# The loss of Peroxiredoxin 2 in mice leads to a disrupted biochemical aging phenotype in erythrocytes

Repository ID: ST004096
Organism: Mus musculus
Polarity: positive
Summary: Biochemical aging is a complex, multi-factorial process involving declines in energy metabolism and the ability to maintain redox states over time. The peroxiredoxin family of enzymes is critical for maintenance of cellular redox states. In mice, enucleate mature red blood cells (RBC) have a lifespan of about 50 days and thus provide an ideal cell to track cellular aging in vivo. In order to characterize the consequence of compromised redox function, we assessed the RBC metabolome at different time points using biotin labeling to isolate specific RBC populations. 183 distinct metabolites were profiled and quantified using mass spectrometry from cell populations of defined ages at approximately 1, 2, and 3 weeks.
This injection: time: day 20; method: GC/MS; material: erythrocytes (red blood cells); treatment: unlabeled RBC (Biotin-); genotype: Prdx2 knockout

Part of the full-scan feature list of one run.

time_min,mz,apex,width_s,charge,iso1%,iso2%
12.43,192.1,6.9e4,1,-,-,-
12.44,193.1,6.5e4,1,-,-,-
12.44,190.7,6.4e4,1,-,-,-
12.45,57.2,6.4e4,3,-,-,-
12.46,146.3,8.0e4,2,-,-,-
12.47,146.1,8.2e4,6,-,-,-
12.47,59.2,6.4e4,1,-,-,-
12.48,96.1,8.6e4,2,-,-,-
12.49,209.2,1.2e5,2,-,-,-
12.49,69.2,7.3e4,1,-,-,-
12.50,132.9,1.0e5,2,-,-,-
12.50,57.1,6.4e4,2,-,-,-
12.50,299.2,2.7e5,2,1,26,22
12.50,129.2,1.7e5,1,-,-,-
12.50,387.0,1.5e5,1,-,-,-
12.50,388.3,1.0e5,1,-,-,-
12.50,130.0,6.9e4,1,-,-,-
12.51,217.2,2.2e5,1,-,-,-
12.51,74.2,1.4e5,2,-,-,-
12.51,205.3,1.2e5,2,-,-,-
12.51,387.4,9.7e4,2,-,-,-
12.51,91.1,9.1e4,2,-,-,-
12.51,218.2,8.2e4,1,-,-,-
12.51,189.2,7.0e4,1,-,-,-
12.52,341.1,8.7e4,2,-,-,-
12.56,211.1,9.7e4,3,-,-,-
12.57,143.2,7.7e4,2,-,-,-
12.57,345.2,7.0e4,2,-,-,-
12.57,57.1,1.4e5,1,-,-,-
12.57,96.8,8.8e4,1,-,-,-
12.57,83.2,8.5e4,1,-,-,-
12.57,265.3,6.5e4,2,-,-,-
12.57,70.5,6.4e4,2,-,-,-
12.57,315.1,3.2e5,2,-,-,-
12.57,191.1,2.3e5,2,-,-,-
12.57,357.2,1.7e5,2,1,30,22
12.57,69.1,1.6e5,1,-,-,-
12.57,203.1,1.6e5,1,-,-,-
12.57,209.1,1.5e5,2,-,-,-
12.57,218.2,1.5e5,2,-,-,-
12.57,72.1,1.3e5,3,-,-,-
12.57,133.1,1.3e5,3,-,-,-
12.57,316.2,1.2e5,1,-,-,-
12.57,131.2,1.2e5,3,-,-,-
12.57,145.2,1.1e5,2,-,-,-
12.57,56.1,1.1e5,1,-,-,-
12.57,128.2,1.0e5,3,-,-,-
12.57,70.0,9.6e4,1,-,-,-
12.57,193.1,9.6e4,3,-,-,-
12.57,189.2,9.2e4,1,-,-,-
12.57,314.2,8.5e4,2,-,-,-
12.57,82.5,8.4e4,2,-,-,-
12.57,282.4,8.3e4,2,-,-,-
12.57,103.0,8.3e4,3,-,-,-
12.57,370.3,8.1e4,1,-,-,-
12.57,97.3,8.0e4,2,-,-,-
12.57,297.9,8.0e4,2,-,-,-
12.57,243.2,7.8e4,1,-,-,-
12.57,259.2,6.9e4,2,-,-,-
12.57,227.1,6.8e4,2,-,-,-
12.57,142.1,6.8e4,3,-,-,-
12.57,125.2,6.6e4,2,-,-,-
12.57,385.0,6.5e4,1,-,-,-
12.57,134.3,6.4e4,2,-,-,-
12.57,98.3,6.4e4,2,-,-,-
12.58,129.4,2.7e5,2,-,-,-
12.58,190.4,1.0e5,2,-,-,-
12.58,283.2,1.0e5,1,-,-,-
12.58,59.1,9.1e4,1,-,-,-
12.58,386.5,8.8e4,3,-,-,-
12.58,130.3,7.8e4,3,-,-,-
12.58,116.1,7.6e4,3,-,-,-
12.58,115.2,6.7e4,1,-,-,-
12.58,135.1,6.5e4,4,-,-,-
12.58,242.1,6.5e4,1,-,-,-
12.58,298.5,6.7e4,2,-,-,-
12.59,91.2,2.1e5,2,-,-,-
12.59,106.0,1.6e5,2,-,-,-
12.59,107.0,1.0e5,2,-,-,-
12.59,80.1,2.9e5,2,-,-,-
12.59,93.1,2.8e5,1,-,-,-
12.59,79.2,2.7e5,1,-,-,-
12.59,55.1,2.5e5,3,-,-,-
12.59,81.1,2.3e5,1,-,-,-
12.59,119.0,1.8e5,1,-,-,-
12.59,95.1,1.5e5,2,-,-,-
12.59,105.2,1.3e5,1,-,-,-
12.59,54.3,1.2e5,1,-,-,-
12.59,120.0,1.1e5,1,-,-,-
12.59,77.8,1.0e5,2,-,-,-
12.59,71.2,9.9e4,2,-,-,-
12.59,94.2,9.8e4,2,-,-,-
12.59,92.2,9.6e4,2,-,-,-
12.59,175.1,9.0e4,1,-,-,-
12.59,132.1,8.7e4,2,-,-,-
12.59,150.2,8.3e4,1,-,-,-
12.59,118.1,7.5e4,2,-,-,-
12.59,121.1,7.2e4,1,-,-,-
12.59,80.3,1.8e5,1,-,-,-
12.59,66.2,7.8e4,2,-,-,-
12.59,107.2,7.4e4,1,-,-,-
12.59,104.5,7.1e4,1,-,-,-
12.60,300.2,6.9e4,3,-,-,-
12.63,280.9,1.2e5,3,-,-,-
12.64,282.4,8.8e4,1,-,-,-
12.64,282.1,8.8e4,6,-,-,-
12.65,267.0,8.0e4,1,-,-,-
12.65,97.1,7.6e4,1,-,-,-
12.65,190.7,1.1e5,2,-,-,-
12.65,56.1,1.0e5,1,-,-,-
12.65,57.1,7.2e4,1,-,-,-
12.66,93.4,6.5e4,2,-,-,-
12.66,117.1,9.8e4,2,-,-,-
12.66,128.8,9.5e4,2,-,-,-
12.66,71.1,7.9e4,1,-,-,-
12.66,67.1,7.0e4,2,-,-,-
12.66,55.2,9.9e4,2,-,-,-
12.67,103.0,6.5e4,2,-,-,-
12.68,156.2,6.7e4,3,-,-,-
12.70,57.2,7.4e4,1,-,-,-
12.70,299.2,1.7e5,2,1,32,25
12.71,217.4,8.5e4,1,-,-,-
12.71,318.3,1.3e5,1,1,28,-
12.71,341.1,1.2e5,1,-,-,-
12.71,193.2,8.3e4,2,-,-,-
12.71,315.1,7.8e4,1,-,-,-
12.72,131.2,6.5e4,2,-,-,-
12.74,133.2,7.1e4,1,-,-,-
12.74,115.9,6.5e4,1,-,-,-
12.74,96.1,8.4e4,1,-,-,-
12.75,206.3,1.3e5,4,-,-,-
12.75,133.0,1.2e5,3,-,-,-
12.75,91.0,8.2e4,2,-,-,-
12.75,78.1,7.3e4,1,-,-,-
12.76,72.3,8.9e4,2,-,-,-
12.76,146.6,1.8e5,1,-,-,-
12.81,191.1,1.2e5,3,-,-,-
12.81,217.3,7.4e4,1,-,-,-
12.81,300.2,7.9e4,2,-,-,-
12.81,156.3,6.8e4,1,-,-,-
12.81,131.1,7.9e4,3,-,-,-
12.83,96.0,1.1e5,3,-,-,-
12.84,72.4,1.1e5,2,-,-,-
12.85,217.2,9.9e4,1,-,-,-
12.85,205.3,7.4e4,2,-,-,-
12.85,230.3,6.9e4,1,-,-,-
12.85,204.3,2.0e5,1,-,-,-
12.85,117.1,9.1e4,2,-,-,-
12.85,206.0,7.7e4,3,-,-,-
12.85,283.2,7.5e4,2,-,-,-
12.85,258.1,6.9e4,2,-,-,-
12.85,246.2,6.8e4,1,-,-,-
12.85,244.1,6.7e4,2,-,-,-
12.86,341.1,8.8e4,2,-,-,-
12.87,76.3,6.4e4,2,-,-,-
12.88,156.2,6.7e4,2,-,-,-
12.88,95.0,8.3e4,1,-,-,-
12.88,267.1,6.9e4,1,-,-,-
12.88,69.1,6.4e4,1,-,-,-
12.88,221.1,1.3e5,1,1,13,-
12.88,148.1,1.1e5,1,-,-,-
12.89,217.2,6.9e4,1,-,-,-
12.89,193.3,6.5e4,1,-,-,-
12.89,96.2,7.0e4,3,-,-,-
12.90,129.2,7.2e4,2,-,-,-
12.91,146.7,2.3e5,1,-,-,-
12.91,283.2,7.4e4,3,-,-,-
12.93,193.1,8.0e4,3,-,-,-
12.93,55.0,6.9e4,2,-,-,-
12.94,190.8,8.5e4,2,-,-,-
12.94,282.2,8.5e4,2,-,-,-
12.94,66.2,6.7e4,2,-,-,-
12.95,267.1,7.1e4,2,-,-,-
12.96,93.2,1.1e5,2,-,-,-
12.97,204.1,1.3e5,2,-,-,-
12.97,146.5,9.8e4,1,-,-,-
12.97,205.3,7.7e4,3,-,-,-
12.97,149.1,7.3e4,2,-,-,-
12.97,79.2,6.8e4,2,-,-,-
12.97,95.5,6.5e4,1,-,-,-
12.98,145.6,8.2e4,1,-,-,-
12.98,191.1,1.2e5,1,1,11,-
12.99,96.1,8.5e4,2,-,-,-
13.01,149.1,1.0e5,2,-,-,-
13.01,72.2,1.2e5,1,-,-,-
13.01,206.3,1.3e5,4,-,-,-
13.02,298.9,9.1e4,3,-,-,-
13.02,81.2,7.7e4,1,-,-,-
13.03,209.1,1.3e5,3,-,-,-
13.03,191.1,9.5e4,2,-,-,-
13.04,146.7,1.8e5,2,-,-,-
13.04,148.2,9.8e4,7,-,-,-
13.06,329.9,2.0e5,2,-,-,-
13.06,119.3,1.0e5,1,-,-,-
13.06,77.4,9.5e4,2,-,-,-
13.06,132.3,8.7e4,1,-,-,-
13.06,205.7,6.9e4,2,-,-,-
13.06,103.9,2.5e5,2,-,-,-
13.06,118.9,2.3e5,2,-,-,-
13.06,89.9,2.0e5,2,-,-,-
13.06,70.4,1.8e5,1,-,-,-
13.06,104.3,1.4e5,2,-,-,-
13.06,56.2,1.2e5,2,-,-,-
13.06,106.1,1.2e5,1,-,-,-
13.06,82.9,1.1e5,2,-,-,-
13.06,134.1,1.0e5,2,-,-,-
13.06,65.1,9.7e4,1,-,-,-
13.06,67.1,9.3e4,2,-,-,-
13.06,135.2,7.9e4,2,-,-,-
13.06,79.2,7.7e4,2,-,-,-
13.06,102.8,7.5e4,1,-,-,-
13.06,156.3,7.5e4,2,-,-,-
13.07,71.1,3.0e5,1,-,-,-
13.07,105.1,2.9e5,1,-,-,-
13.07,78.0,2.4e5,2,-,-,-
13.07,69.1,1.4e5,1,-,-,-
13.07,117.1,1.3e5,2,-,-,-
13.07,77.0,1.3e5,1,-,-,-
13.07,89.2,1.2e5,1,-,-,-
13.07,85.2,1.2e5,1,-,-,-
13.07,79.1,1.2e5,2,-,-,-
13.07,103.3,8.4e4,2,-,-,-
13.07,83.2,8.2e4,2,-,-,-
13.07,54.1,7.4e4,1,-,-,-
13.09,281.2,2.7e5,1,-,-,-
13.09,146.7,1.7e5,2,-,-,-
13.10,301.1,8.4e4,1,1,29,-
13.10,191.2,1.5e5,2,-,-,-
13.11,57.1,1.4e5,1,-,-,-
13.11,205.9,7.9e4,3,-,-,-
13.11,130.9,6.5e4,1,-,-,-
13.11,149.1,2.8e5,1,1,18,10
13.11,119.2,1.0e5,1,-,-,-
13.11,71.2,9.9e4,2,-,-,-
13.11,70.1,7.9e4,1,-,-,-
13.11,83.2,7.0e4,2,-,-,-
13.12,128.9,7.0e4,2,-,-,-
13.12,156.0,8.9e4,3,-,-,-
13.12,283.0,6.5e4,5,-,-,-
13.13,193.0,6.7e4,2,-,-,-
13.14,145.2,7.0e4,1,-,-,-
13.14,299.2,1.6e5,2,1,31,-
13.14,146.2,8.3e4,1,-,-,-
13.15,148.1,8.7e4,2,-,-,-
13.15,193.2,8.1e4,7,-,-,-
13.15,313.3,7.7e4,1,-,-,-
13.15,205.4,7.3e4,1,-,-,-
13.16,341.3,7.0e4,3,-,-,-
13.16,145.8,1.0e5,2,-,-,-
13.16,119.0,9.9e4,2,-,-,-
13.16,67.1,9.1e4,1,-,-,-
13.17,91.0,1.6e5,2,-,-,-
13.17,79.1,1.2e5,2,-,-,-
13.17,146.2,7.5e4,2,-,-,-
13.17,78.0,6.5e4,3,-,-,-
13.17,217.2,8.2e4,1,-,-,-
13.17,95.1,7.1e4,3,-,-,-
13.18,133.1,1.3e5,2,-,-,-
13.18,66.1,9.8e4,1,-,-,-
13.19,74.1,1.6e5,21,-,-,-
13.19,93.1,1.0e5,4,-,-,-
13.19,129.2,6.8e4,6,-,-,-
13.19,91.1,9.7e4,1,-,-,-
13.21,78.9,1.1e5,1,-,-,-
13.21,131.1,7.7e4,2,-,-,-
13.22,135.1,7.6e4,2,-,-,-
13.22,72.4,1.4e5,2,-,-,-
13.23,315.3,9.3e4,2,-,-,-
13.23,156.1,7.6e4,1,-,-,-
13.23,209.3,1.1e5,5,-,-,-
13.24,253.2,6.6e4,2,-,-,-
13.25,221.2,1.4e5,1,-,-,-
13.25,341.1,1.2e5,2,-,-,-
13.25,148.1,1.1e5,4,-,-,-
13.25,193.2,7.4e4,3,-,-,-
13.25,76.1,6.6e4,5,-,-,-
13.27,342.1,7.2e4,1,-,-,-
13.29,206.0,9.4e4,4,-,-,-
13.29,205.3,7.1e4,7,-,-,-
13.30,156.0,8.8e4,2,-,-,-
13.30,206.4,1.7e5,2,-,-,-
13.30,191.3,8.2e4,2,-,-,-
13.30,325.0,6.8e4,1,-,-,-
13.31,59.2,7.8e4,1,-,-,-
13.32,96.2,1.3e5,4,-,-,-
13.32,93.0,1.2e5,2,-,-,-
13.32,221.4,6.5e4,2,-,-,-
13.33,130.1,6.5e4,3,-,-,-
13.33,132.5,1.1e5,1,-,-,-
13.34,146.4,9.2e4,6,-,-,-
13.35,298.9,1.1e5,2,-,-,-
13.35,71.8,8.9e4,3,-,-,-
13.35,253.1,6.5e4,2,-,-,-
13.36,205.8,8.5e4,2,-,-,-
13.36,149.1,8.2e4,2,-,-,-
13.36,273.2,1.5e5,1,-,-,-
13.36,304.1,7.1e4,1,-,-,-
13.36,116.7,6.7e4,1,-,-,-
13.36,204.3,6.7e4,6,-,-,-
13.36,348.3,6.6e4,1,-,-,-
13.37,208.1,2.6e5,4,-,-,-
13.37,133.0,1.9e5,1,1,14,29
13.37,55.2,1.2e5,2,-,-,-
13.37,155.1,1.2e5,1,-,-,-
13.37,274.3,1.0e5,1,-,-,-
13.37,145.2,9.0e4,2,-,-,-
13.37,241.2,8.0e4,2,1,27,-
13.37,117.2,6.9e4,5,-,-,-
13.37,84.1,6.7e4,1,-,-,-
13.37,156.1,1.8e5,2,-,-,-
13.37,346.3,1.5e5,1,1,32,-
13.37,282.2,1.2e5,2,-,-,-
13.37,548.4,1.2e5,2,1,42,-
13.37,132.1,1.1e5,2,-,-,-
13.37,186.2,1.0e5,1,-,-,-
13.37,317.2,9.9e4,1,1,35,-
13.37,304.3,9.4e4,2,-,-,-
13.37,100.0,7.4e4,2,-,-,-
13.37,127.2,7.3e4,2,-,-,-
13.37,76.0,7.3e4,1,-,-,-
13.37,218.2,6.4e4,1,-,-,-
13.37,148.1,9.8e4,4,-,-,-
13.37,325.2,8.7e4,2,-,-,-
13.37,77.2,7.4e4,2,-,-,-
13.37,130.1,7.1e4,1,-,-,-
13.37,190.4,6.5e4,2,-,-,-
13.38,115.1,8.8e4,1,-,-,-
13.38,131.0,8.2e4,2,-,-,-
13.40,193.2,1.1e5,5,-,-,-
13.40,342.0,7.0e4,1,-,-,-
13.40,207.9,1.4e5,2,-,-,-
13.40,355.2,7.9e4,1,1,33,-
13.40,59.1,7.8e4,7,-,-,-
13.41,72.0,8.1e4,3,-,-,-
13.41,325.1,8.2e4,2,-,-,-
13.42,429.2,6.7e4,2,-,-,-
13.42,130.6,6.5e4,3,-,-,-
13.42,129.1,9.4e4,1,-,-,-
13.42,206.2,9.5e4,1,-,-,-
13.42,115.1,7.1e4,1,-,-,-
13.44,205.5,6.6e4,2,-,-,-
13.44,72.4,2.2e5,3,-,-,-
13.45,131.2,7.2e4,6,-,-,-
13.46,190.7,9.0e4,2,-,-,-
13.46,146.2,7.4e4,2,-,-,-
13.46,267.1,7.3e4,2,-,-,-
13.46,300.0,6.5e4,3,-,-,-
13.47,156.1,1.1e5,1,-,-,-
13.47,272.2,7.4e4,1,-,-,-
13.47,206.3,1.9e5,2,-,-,-
13.47,133.1,1.0e5,1,-,-,-
13.47,281.1,2.6e5,13,-,-,-
13.48,283.1,8.1e4,4,-,-,-
13.50,205.2,6.9e4,3,-,-,-
13.50,149.1,8.5e4,8,-,-,-
13.50,146.3,9.4e4,5,-,-,-
13.51,280.8,1.5e5,2,-,-,-
13.51,343.1,6.4e4,4,1,29,-
13.52,298.3,7.1e4,4,-,-,-
13.54,341.1,1.5e5,3,-,-,-
13.54,93.0,9.0e4,3,-,-,-
13.54,204.4,9.2e4,2,-,-,-
13.54,95.1,6.4e4,2,-,-,-
13.55,65.9,6.9e4,1,-,-,-
13.55,191.1,1.5e5,5,-,-,-
13.57,146.7,1.3e5,2,-,-,-
13.58,190.8,7.0e4,1,-,-,-
13.59,193.2,1.2e5,3,-,-,-
13.59,221.2,1.5e5,1,1,20,-
13.59,354.9,6.8e4,2,-,-,-
13.60,355.2,7.4e4,3,-,-,-
13.60,205.6,9.0e4,2,-,-,-
13.61,280.6,1.5e5,3,-,-,-
13.61,96.2,8.4e4,2,-,-,-
13.61,326.6,7.0e4,1,-,-,-
13.61,295.3,6.7e4,1,-,-,-
13.61,203.2,3.1e5,1,1,21,26
13.61,148.1,9.4e4,2,-,-,-
13.61,283.2,8.4e4,3,-,-,-
13.62,95.1,9.6e4,3,-,-,-
13.63,341.4,1.4e5,2,-,-,-
13.63,72.0,1.2e5,4,-,-,-
13.64,325.2,6.5e4,2,-,-,-
13.64,76.8,6.4e4,2,-,-,-
13.65,341.0,1.4e5,3,-,-,-
13.66,129.1,1.0e5,1,-,-,-
13.67,131.4,6.5e4,1,-,-,-
13.67,283.3,9.5e4,1,-,-,-
13.67,267.1,8.3e4,1,-,-,-
13.69,55.2,8.4e4,3,-,-,-
13.69,377.2,7.7e4,1,-,-,-
13.70,146.4,8.9e4,2,-,-,-
13.70,93.1,8.0e4,6,-,-,-
13.70,283.3,8.5e4,1,-,-,-
13.71,130.8,7.2e4,1,-,-,-
13.72,128.8,7.4e4,2,-,-,-
13.72,341.9,6.8e4,2,-,-,-
13.73,343.1,6.6e4,2,-,-,-
13.73,135.1,7.2e4,2,-,-,-
13.74,205.7,7.4e4,3,-,-,-
